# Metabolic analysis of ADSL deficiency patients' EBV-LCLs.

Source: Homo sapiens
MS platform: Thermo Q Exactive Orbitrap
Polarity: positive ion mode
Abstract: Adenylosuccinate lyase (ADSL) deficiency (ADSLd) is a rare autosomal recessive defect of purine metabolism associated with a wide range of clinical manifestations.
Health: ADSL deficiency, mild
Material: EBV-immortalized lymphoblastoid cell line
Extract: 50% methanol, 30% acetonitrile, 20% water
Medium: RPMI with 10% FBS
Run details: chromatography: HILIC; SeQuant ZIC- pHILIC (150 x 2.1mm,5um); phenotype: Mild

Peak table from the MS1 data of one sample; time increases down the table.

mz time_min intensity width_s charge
145.097 1.71 2.5e5 19 -
198.124 1.71 1.8e5 5 -
139.018 1.73 9.1e5 9 -
180.044 1.73 3.8e5 27 -
193.095 1.73 3.6e5 14 -
160.097 1.73 3.4e5 16 -
152.047 1.73 2.3e5 26 -
164.067 1.73 2.3e5 25 -
494.347 1.73 2.0e5 23 -
176.092 1.73 1.5e5 10 -
332.999 1.73 1.4e5 51 -
700.572 1.73 1.4e5 13 -
242.100 1.76 7.3e5 10 -
216.066 1.76 7.1e5 32 -
86.060 1.76 6.2e5 32 -
191.111 1.76 5.5e5 18 -
202.107 1.76 4.6e5 14 -
725.557 1.76 2.7e5 25 -
344.035 1.76 2.2e5 159 -
186.124 1.76 2.2e5 14 -
235.913 1.76 2.0e5 20 -
502.317 1.76 1.2e5 18 -
87.623 1.76 8.3e4 5 -
235.080 1.78 4.5e5 29 -
105.074 1.78 4.0e5 32 -
112.087 1.78 2.6e5 29 -
198.087 1.78 2.6e5 10 -
146.081 1.78 2.5e5 25 -
204.087 1.78 2.0e5 24 -
103.955 1.78 1.7e5 15 -
192.102 1.78 1.7e5 23 -
185.092 1.78 1.4e5 11 -
358.223 1.78 1.4e5 20 -
382.200 1.78 1.4e5 9 -
236.073 1.80 3.3e5 28 -
146.165 1.80 2.0e5 20 -
862.629 1.80 1.7e5 15 -
856.582 1.80 1.6e5 11 -
384.207 1.80 1.6e5 19 -
824.614 1.80 1.4e5 8 -
158.096 1.80 1.2e5 13 -
320.243 1.80 1.1e5 16 -
139.050 1.82 3.8e5 13 -
212.106 1.82 3.0e5 20 -
97.991 1.82 2.3e5 19 -
213.123 1.82 1.4e5 16 -
288.225 1.82 1.1e5 6 -
315.158 1.84 4.7e5 24 -
213.094 1.84 3.0e5 23 -
367.336 1.84 2.7e5 19 -
121.040 1.84 2.3e5 8 -
435.214 1.84 1.8e5 18 -
428.300 1.84 1.6e5 14 -
858.598 1.84 1.5e5 6 -
212.180 1.84 1.1e5 11 -
434.339 1.84 1.1e5 13 -
250.051 1.86 6.5e5 30 -
186.076 1.86 2.6e5 20 -
252.144 1.86 2.0e5 32 -
386.378 1.86 1.4e5 19 -
445.165 1.88 3.2e5 21 -
275.103 1.88 3.1e5 28 -
123.040 1.88 2.1e5 28 -
253.180 1.88 2.1e5 55 -
212.063 1.88 2.0e5 10 -
127.050 1.88 1.7e5 43 -
205.086 1.88 1.4e5 18 -
288.253 1.88 1.3e5 9 -
236.149 1.88 9.8e4 8 -
199.133 1.90 1.0e5 28 -
172.170 1.90 8.4e4 5 -
176.071 1.92 1.5e5 20 -
185.117 1.92 1.5e5 28 -
255.159 1.92 1.1e5 20 -
497.343 1.92 1.0e5 15 -
260.149 1.95 1.2e5 30 -
137.096 1.95 1.1e5 30 -
344.299 1.95 9.0e4 14 -
420.244 1.97 2.1e5 24 -
336.109 1.97 1.6e5 16 -
169.122 1.97 1.2e5 14 -
280.163 1.97 1.1e5 9 -
173.117 1.99 1.4e5 33 -
202.144 1.99 1.1e5 34 -
129.139 1.99 1.1e5 28 -
109.065 1.99 1.1e5 23 -
173.137 1.99 1.0e5 16 -
214.180 1.99 9.6e4 9 -
213.148 1.99 9.6e4 10 -
193.122 1.99 9.5e4 13 -
325.249 2.01 1.5e5 21 -
118.065 2.01 1.5e5 28 -
371.327 2.01 1.5e5 18 -
202.086 2.01 1.1e5 21 -
230.248 2.01 1.1e5 11 -
200.165 2.03 1.6e5 21 -
251.164 2.03 1.3e5 21 -
149.096 2.03 1.3e5 7 -
97.065 2.03 1.2e5 28 -
225.149 2.03 1.1e5 26 -
151.112 2.03 9.6e4 10 -
252.997 2.05 2.5e5 55 -
186.132 2.05 2.4e5 28 -
346.032 2.05 1.9e5 60 -
311.233 2.05 1.6e5 21 -
336.202 2.05 1.3e5 21 -
227.128 2.05 1.2e5 25 -
248.150 2.05 1.1e5 45 -
201.112 2.05 1.1e5 11 -
196.112 2.05 1.0e5 9 -
230.175 2.05 9.9e4 15 -
315.174 2.07 4.1e5 33 -
148.112 2.07 2.2e5 34 -
262.165 2.07 1.3e5 24 -
143.118 2.07 9.4e4 10 -
324.202 2.07 9.4e4 9 -
241.144 2.07 9.2e4 11 -
300.290 2.09 4.9e5 24 -
74.096 2.09 3.5e5 289 -
227.147 2.09 1.4e5 21 -
216.159 2.09 1.3e5 15 -
165.091 2.09 1.3e5 28 -
115.123 2.09 1.1e5 39 -
272.258 2.09 1.0e5 18 -
200.201 2.09 9.4e4 11 -
111.044 2.09 9.2e4 15 -
253.155 2.11 8.1e5 44 1
224.186 2.11 1.0e5 24 -
158.096 2.11 8.1e4 14 -
276.196 2.13 1.8e5 44 -
164.074 2.13 1.3e5 16 -
275.136 2.15 1.4e5 21 -
221.138 2.17 7.8e4 25 -
180.159 2.20 1.1e5 29 -
520.509 2.20 9.7e4 10 -
195.123 2.22 9.5e5 25 1
298.274 2.22 1.5e5 25 -
237.170 2.22 1.0e5 27 -
163.123 2.22 9.6e4 19 -
258.134 2.22 8.6e4 10 -
199.096 2.22 8.2e4 13 -
177.063 2.24 2.3e5 24 -
301.293 2.24 1.2e5 21 -
239.089 2.24 1.1e5 15 -
117.066 2.24 9.5e4 24 -
202.123 2.24 8.9e4 7 -
173.078 2.26 2.1e5 16 -
212.128 2.26 1.5e5 30 -
123.050 2.26 1.2e5 9 -
84.044 2.26 1.1e5 16 -
222.170 2.26 1.1e5 31 -
105.954 2.26 9.9e4 19 -
125.096 2.26 8.4e4 5 -
245.150 2.26 8.2e4 14 -
130.086 2.28 9.4e5 19 1
208.133 2.28 3.2e5 15 -
152.107 2.28 2.9e5 21 -
225.135 2.28 2.6e5 7 -
162.128 2.28 2.2e5 16 -
72.044 2.28 2.1e5 21 -
89.060 2.28 1.5e5 23 -
74.060 2.28 1.4e5 40 -
192.160 2.28 1.2e5 20 -
212.149 2.28 1.1e5 11 -
133.086 2.28 1.1e5 26 -
182.081 2.28 1.1e5 9 -
214.107 2.28 1.1e5 5 -
242.139 2.28 1.1e5 19 -
162.112 2.28 9.0e4 11 -
186.124 2.28 8.1e4 9 -
271.075 2.30 7.6e5 15 1
170.118 2.30 6.1e5 9 1
168.123 2.30 5.7e5 12 -
152.071 2.30 4.1e5 11 -
188.128 2.30 3.5e5 10 -
110.060 2.30 3.2e5 26 -
242.100 2.30 2.9e5 14 -
131.118 2.30 2.9e5 19 -
192.069 2.30 2.8e5 9 -
247.167 2.30 2.3e5 7 -
206.139 2.30 2.2e5 14 -
108.081 2.30 2.2e5 129 -
124.076 2.30 2.1e5 14 -
133.076 2.30 1.9e5 28 -
161.079 2.30 1.8e5 23 -
210.110 2.30 1.5e5 6 -
219.142 2.30 1.3e5 28 -
271.115 2.30 1.3e5 15 -
194.081 2.30 1.3e5 7 -
227.175 2.30 1.1e5 9 -
296.052 2.30 9.1e4 19 -
211.144 2.30 8.6e4 24 -
215.139 2.30 8.4e4 5 -
97.991 2.30 8.1e4 6 -
156.066 2.30 7.9e4 7 -
234.918 2.32 3.8e5 22 -
168.946 2.32 3.5e5 30 -
134.081 2.32 3.4e5 15 -
274.910 2.32 1.6e5 16 -
296.918 2.32 1.1e5 21 -
212.064 2.32 8.0e4 11 -
144.927 2.34 1.6e5 35 -
124.052 2.34 1.5e5 22 -
123.051 2.34 1.5e5 11 -
256.059 2.34 1.1e5 24 -
318.900 2.34 9.1e4 20 -
193.095 2.36 9.9e4 10 -
188.958 2.42 1.2e5 19 -
224.186 2.42 1.1e5 13 -
123.059 2.45 9.1e4 17 -
360.047 2.45 9.1e4 10 -
332.185 2.47 3.9e5 41 -
526.431 2.47 2.1e5 131 1
780.633 2.47 1.5e5 41 -
401.248 2.47 1.2e5 31 -
570.457 2.49 8.2e4 48 -
405.200 2.51 5.7e5 27 1
205.108 2.51 2.9e5 24 -
452.395 2.51 2.7e5 43 1
320.243 2.51 8.5e4 17 -
358.050 2.51 8.0e4 13 -
394.353 2.53 4.8e5 49 1
388.254 2.53 3.6e5 17 -
380.337 2.53 2.5e5 20 -
335.158 2.53 2.5e5 14 -
237.911 2.53 2.4e5 17 -
520.509 2.53 2.4e5 10 1
295.166 2.53 2.1e5 23 -
383.218 2.53 2.1e5 41 -
512.416 2.53 1.8e5 29 -
251.176 2.53 1.6e5 14 -
336.311 2.53 1.5e5 16 -
414.260 2.53 1.2e5 16 -
439.382 2.53 1.1e5 46 -
540.447 2.53 1.0e5 34 -
333.189 2.53 1.0e5 19 -
100.076 2.55 9.5e5 27 -
151.123 2.55 6.6e5 243 -
244.191 2.55 5.9e5 6 -
256.165 2.55 5.8e5 7 -
313.176 2.55 5.4e5 15 -
270.181 2.55 4.6e5 9 -
482.405 2.55 4.3e5 34 1
249.135 2.55 4.2e5 63 -
125.107 2.55 4.0e5 16 -
215.125 2.55 3.9e5 16 -
226.180 2.55 3.8e5 7 -
240.170 2.55 3.4e5 9 -
151.033 2.55 3.2e5 9 -
208.108 2.55 3.1e5 19 -
337.177 2.55 3.0e5 7 -
271.166 2.55 2.9e5 29 -
191.082 2.55 2.8e5 7 -
350.326 2.55 2.8e5 55 -
193.134 2.55 2.6e5 15 -
208.119 2.55 2.2e5 9 -
364.342 2.55 2.1e5 22 -
147.055 2.55 1.7e5 16 -
338.161 2.55 1.6e5 12 -
268.154 2.55 1.4e5 10 -
264.159 2.55 1.4e5 27 -
286.201 2.55 1.3e5 29 -
209.092 2.55 1.3e5 14 -
169.134 2.55 1.2e5 24 -
201.160 2.55 1.1e5 18 -
781.637 2.55 8.0e4 14 -
102.091 2.57 9.3e5 6 -
524.372 2.57 8.9e5 5 -
127.087 2.57 7.3e5 6 -
214.253 2.57 7.2e5 7 -
228.123 2.57 6.9e5 6 -
522.356 2.57 6.3e5 5 -
482.324 2.57 6.3e5 4 -
82.053 2.57 5.8e5 380 -
206.139 2.57 5.6e5 9 -
184.133 2.57 5.6e5 4 -
273.167 2.57 5.2e5 7 -
280.165 2.57 4.6e5 4 -
302.305 2.57 4.6e5 5 -
314.180 2.57 4.5e5 5 -
198.149 2.57 4.4e5 6 -
466.329 2.57 4.4e5 4 -
252.159 2.57 4.2e5 5 -
186.113 2.57 4.2e5 6 -
96.044 2.57 3.9e5 6 -
272.150 2.57 3.8e5 12 -
237.123 2.57 3.7e5 6 -
134.081 2.57 3.7e5 6 -
232.118 2.57 3.5e5 7 -
166.086 2.57 3.3e5 6 -
424.363 2.57 3.3e5 30 -
216.123 2.57 3.2e5 7 -
227.175 2.57 3.2e5 5 -
354.285 2.57 3.2e5 16 -
154.086 2.57 3.1e5 6 -
242.284 2.57 3.0e5 7 -
183.102 2.57 2.8e5 5 -
199.108 2.57 2.8e5 9 -
226.144 2.57 2.6e5 6 -
342.202 2.57 2.6e5 6 -
256.154 2.57 2.6e5 6 -
148.087 2.57 2.5e5 45 -
196.096 2.57 2.5e5 10 -
200.128 2.57 2.5e5 9 -
156.138 2.57 2.4e5 10 -
496.421 2.57 2.4e5 30 -
191.093 2.57 2.4e5 14 -
254.139 2.57 2.3e5 9 -
302.148 2.57 2.2e5 10 -
120.102 2.57 2.2e5 24 -
140.107 2.57 2.2e5 4 -
212.128 2.57 2.2e5 5 -
262.144 2.57 2.2e5 6 -
242.139 2.57 1.9e5 7 -
240.159 2.57 1.9e5 6 -
107.060 2.57 1.9e5 10 -
273.134 2.57 1.9e5 10 -
230.175 2.57 1.8e5 6 -
296.150 2.57 1.7e5 9 -
211.108 2.57 1.6e5 5 -
264.144 2.57 1.6e5 7 -
251.139 2.57 1.6e5 15 -
155.118 2.57 1.6e5 11 -
89.071 2.57 1.5e5 142 -
183.113 2.57 1.5e5 14 -
272.186 2.57 1.5e5 54 -
227.139 2.57 1.5e5 11 -
312.193 2.57 1.5e5 18 -
314.160 2.57 1.5e5 11 -
240.123 2.57 1.5e5 6 -
149.071 2.57 1.4e5 10 -
267.159 2.57 1.4e5 24 -
182.118 2.57 1.4e5 18 -
168.069 2.57 1.2e5 19 -
203.139 2.59 8.3e5 19 -
215.139 2.59 8.1e5 5 -
192.069 2.59 7.3e5 5 -
326.378 2.59 6.2e5 6 -
217.155 2.59 6.1e5 5 -
140.071 2.59 6.1e5 5 -
209.102 2.59 6.0e5 4 -
148.043 2.59 5.8e5 4 -
146.060 2.59 5.3e5 5 -
86.060 2.59 5.3e5 57 -
173.092 2.59 4.9e5 5 -
147.076 2.59 4.9e5 4 -
198.113 2.59 4.8e5 6 -
142.123 2.59 4.8e5 5 -
260.186 2.59 4.2e5 4 -
119.061 2.59 4.0e5 7 -
356.218 2.59 4.0e5 5 -
231.170 2.59 4.0e5 5 -
164.092 2.59 4.0e5 5 -
167.082 2.59 3.9e5 6 -
174.055 2.59 3.8e5 9 -
158.081 2.59 3.8e5 21 -
157.097 2.59 3.7e5 9 -
98.071 2.59 3.5e5 7 -
187.108 2.59 3.5e5 6 -
142.086 2.59 3.4e5 23 -
225.123 2.59 2.9e5 6 -
258.170 2.59 2.7e5 7 -
184.097 2.59 2.7e5 7 -
456.126 2.59 2.7e5 4 -
169.097 2.59 2.6e5 9 -
185.092 2.59 2.5e5 7 -
216.159 2.59 2.5e5 5 -
80.049 2.59 2.4e5 7 -
214.107 2.59 2.3e5 9 -
138.055 2.59 2.2e5 15 -
153.091 2.59 2.1e5 6 -
153.066 2.59 2.1e5 6 -
111.055 2.59 2.0e5 135 -
258.134 2.59 1.9e5 9 -
244.118 2.59 1.9e5 7 -
259.129 2.59 1.9e5 5 -
94.065 2.59 1.9e5 35 -
112.076 2.59 1.8e5 9 -
110.071 2.59 1.7e5 10 -
131.082 2.59 1.7e5 8 -
280.154 2.59 1.5e5 5 -
224.128 2.59 1.4e5 11 -
151.087 2.59 1.0e5 20 -
282.170 2.59 8.9e4 11 -
263.096 2.61 7.7e5 5 -
140.082 2.61 4.0e5 10 -
203.103 2.61 3.0e5 8 -
153.102 2.61 1.1e5 6 -
146.027 2.61 1.1e5 9 -
182.081 2.61 1.1e5 6 -
126.066 2.63 6.7e5 6 -
156.102 2.63 4.6e5 10 -
174.112 2.63 4.3e5 9 -
139.018 2.63 2.8e5 5 -
162.112 2.63 1.7e5 8 -
128.107 2.63 1.6e5 26 -
124.039 2.63 1.2e5 6 -
212.084 2.65 1.3e5 13 -
239.100 2.65 1.1e5 11 -
227.103 2.65 8.7e4 27 -
